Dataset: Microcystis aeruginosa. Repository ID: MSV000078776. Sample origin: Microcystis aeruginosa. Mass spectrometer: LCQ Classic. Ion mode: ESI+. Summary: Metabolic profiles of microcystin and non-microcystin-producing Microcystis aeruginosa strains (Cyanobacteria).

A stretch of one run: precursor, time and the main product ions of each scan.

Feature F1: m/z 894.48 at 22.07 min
>70%: 539.2047, 614.9919 | 10-30%: 540.1433, 614.0718, 616.0359 | <10%: 582.7490

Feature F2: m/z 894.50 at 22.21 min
>70%: 614.9910 | 30-70%: 539.1898 | 10-30%: 540.1797, 616.0308 | <10%: 541.2532, 583.0271, 613.9221, 649.9098

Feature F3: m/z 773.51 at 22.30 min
>70%: 495.1750 | 10-30%: 519.2200 | <10%: 438.9941, 496.1619, 529.6165, 755.1202, 755.8544

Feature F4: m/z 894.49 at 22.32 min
>70%: 539.1957, 614.9692 | 30-70%: 540.2039 | 10-30%: 613.9382, 616.0281 | <10%: 537.9180, 570.1514, 617.0576, 817.3154, 892.5924

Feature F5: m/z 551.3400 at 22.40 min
>70%: 458.0878 | 10-30%: 459.0756, 535.2854 | <10%: 197.0906, 203.0689, 254.9957, 281.1792, 360.3143, 442.9724, 494.9933

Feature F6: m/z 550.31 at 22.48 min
>70%: 458.0259 | 10-30%: 254.9034, 535.0624 | <10%: 200.9721, 202.9646, 240.9894, 277.2347, 307.0149, 443.1025, 469.8300

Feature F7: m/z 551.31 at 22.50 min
>70%: 458.1216 | 30-70%: 459.1431 | 10-30%: 535.1194 | <10%: 225.1151, 254.9756, 360.1259, 429.1957, 443.8615, 457.3164, 494.0793

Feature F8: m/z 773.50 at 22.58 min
>70%: 497.3177 | 30-70%: 517.1975 | 10-30%: 498.2792

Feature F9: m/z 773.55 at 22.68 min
>70%: 497.1960 | 10-30%: 517.1912 | <10%: 498.2455, 537.5076

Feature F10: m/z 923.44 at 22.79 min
>70%: 645.1101 | 10-30%: 613.0342, 646.1133 | <10%: 537.2571, 644.2889, 878.4843, 923.4385

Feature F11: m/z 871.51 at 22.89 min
>70%: 593.1367 | 10-30%: 533.1562, 594.1660 | <10%: 534.2115, 547.9783, 591.6589, 592.2607

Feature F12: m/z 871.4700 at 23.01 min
>70%: 593.1284 | 10-30%: 533.2007, 594.1230 | <10%: 520.1084, 534.0813, 592.1541

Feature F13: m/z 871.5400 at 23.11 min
>70%: 593.1763 | 10-30%: 533.1560 | <10%: 534.3685, 547.9128, 591.3442, 592.0618, 594.0862

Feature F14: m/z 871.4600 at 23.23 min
>70%: 593.1575 | 10-30%: 533.2224, 592.2339 | <10%: 519.3635, 534.2039, 575.9790, 590.9705, 594.1855

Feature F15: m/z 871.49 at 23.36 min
>70%: 593.1875 | 30-70%: 533.1733 | 10-30%: 594.1584 | <10%: 534.1006, 547.8132, 561.0010, 591.5417, 592.2107

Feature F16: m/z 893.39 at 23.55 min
>70%: 539.2151 | 30-70%: 614.9530 | 10-30%: 613.9481 | <10%: 540.1343, 582.2771, 615.9841, 722.2944, 786.2777

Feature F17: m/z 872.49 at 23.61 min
>70%: 593.1675 | 30-70%: 594.1841 | 10-30%: 533.2087, 534.1747, 592.2671 | <10%: 532.1816, 535.0056, 561.0942, 594.9329

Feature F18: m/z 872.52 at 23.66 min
>70%: 593.1957 | 30-70%: 594.1892 | 10-30%: 533.1853, 534.2565 | <10%: 517.2681, 592.0270, 870.6825

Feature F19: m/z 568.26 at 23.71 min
>70%: 475.9839 | 30-70%: 535.9524 | 10-30%: 176.9825, 195.0256, 261.0431, 357.2810, 396.0425, 399.3708 | <10%: 381.3209, 458.0199

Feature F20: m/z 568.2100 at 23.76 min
>70%: 475.9600, 536.3408 | 30-70%: 254.8160, 387.1903, 443.9915, 509.2234 | 10-30%: 184.9507, 223.9348, 242.9953, 279.3168

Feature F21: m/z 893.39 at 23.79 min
>70%: 539.1951 | 30-70%: 614.9399 | 10-30%: 613.9991 | <10%: 538.3140, 540.3242, 542.1447, 580.2347, 581.9478, 582.9102, 616.0149

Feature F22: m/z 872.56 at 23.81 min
>70%: 593.1694 | 30-70%: 594.2034 | 10-30%: 533.2102, 534.1868 | <10%: 535.2504, 592.0824, 595.1707

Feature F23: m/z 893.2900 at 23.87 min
>70%: 539.2334, 614.9983 | 10-30%: 614.0645, 849.1437 | <10%: 523.5159, 540.4395, 570.0608, 665.4515, 689.7308, 698.3129

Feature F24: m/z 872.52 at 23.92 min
>70%: 593.1772 | 30-70%: 533.0730 | 10-30%: 534.3235, 594.1821 | <10%: 548.0162, 595.3899, 668.2787

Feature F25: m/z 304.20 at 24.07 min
>70%: 212.1315 | 10-30%: 91.0721 | <10%: 299.7527

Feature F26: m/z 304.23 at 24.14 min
>70%: 212.0911 | 10-30%: 91.1124 | <10%: 213.1232

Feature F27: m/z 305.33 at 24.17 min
>70%: 212.1416 | 10-30%: 91.1215, 213.1245 | <10%: 300.0841

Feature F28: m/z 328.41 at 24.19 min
>70%: 326.6232

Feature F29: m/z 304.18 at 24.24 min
>70%: 212.1004 | <10%: 91.0120

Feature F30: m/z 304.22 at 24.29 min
>70%: 212.0905 | 10-30%: 91.0742 | <10%: 251.0695, 299.6867

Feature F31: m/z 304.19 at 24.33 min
>70%: 212.0643 | <10%: 91.1130, 212.6877, 223.6213, 302.6139
